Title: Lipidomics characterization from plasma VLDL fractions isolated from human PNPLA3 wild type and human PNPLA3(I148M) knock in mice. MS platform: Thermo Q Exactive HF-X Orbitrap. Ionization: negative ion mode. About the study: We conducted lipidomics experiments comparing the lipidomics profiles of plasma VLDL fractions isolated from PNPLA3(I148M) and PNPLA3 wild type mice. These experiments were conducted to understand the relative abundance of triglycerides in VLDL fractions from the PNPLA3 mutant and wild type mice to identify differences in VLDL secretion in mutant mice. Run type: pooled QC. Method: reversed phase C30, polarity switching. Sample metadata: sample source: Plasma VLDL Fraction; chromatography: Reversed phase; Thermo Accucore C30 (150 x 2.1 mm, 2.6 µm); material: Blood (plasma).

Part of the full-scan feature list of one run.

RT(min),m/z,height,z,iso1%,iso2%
5.86,248.7292,9.2e4,-,-,-
5.86,248.8309,8.4e4,-,-,-
5.86,249.2142,6.4e4,-,-,-
5.88,242.1764,7.8e4,-,-,-
5.88,353.9547,6.6e4,-,-,-
5.89,248.9323,8.1e4,-,-,-
5.89,249.1203,6.8e4,-,-,-
5.89,534.8662,6.4e4,-,-,-
5.91,236.9297,7.6e4,-,-,-
5.95,224.8892,1.2e5,-,-,-
5.95,519.9187,6.2e4,-,-,-
5.98,362.9413,7.1e4,-,-,-
5.98,285.9092,6.7e4,-,-,-
5.98,393.9432,6.6e4,-,-,-
6.04,632.8827,7.0e4,-,-,-
6.06,472.9110,6.3e4,-,-,-
6.08,582.3782,7.7e4,-,-,-
6.08,248.8310,7.7e4,-,-,-
6.10,248.9972,2.1e5,-,-,-
6.10,727.1223,2.0e5,1,36,-
6.10,793.1114,9.9e4,1,76,-
6.10,250.1592,9.2e4,-,-,-
6.10,745.0492,7.8e4,-,-,-
6.10,249.9638,6.8e4,-,-,-
6.10,554.9390,6.3e4,-,-,-
6.11,249.0019,2.4e5,-,-,-
6.11,767.1543,2.2e5,1,66,45
6.11,746.0470,7.2e4,-,-,-
6.11,734.0194,6.5e4,-,-,-
6.13,699.1248,2.8e5,1,54,46
6.13,239.0595,2.6e5,-,-,-
6.13,223.0284,1.7e5,-,-,-
6.13,754.0774,1.4e5,1,56,-
6.13,804.0600,6.2e4,-,-,-
6.14,297.0477,1.7e5,-,-,-
6.14,723.1475,1.5e5,1,49,-
6.14,744.0483,9.2e4,-,-,-
6.14,610.8426,8.7e4,-,-,-
6.16,230.9560,6.4e4,-,-,-
6.17,249.1171,7.9e4,-,-,-
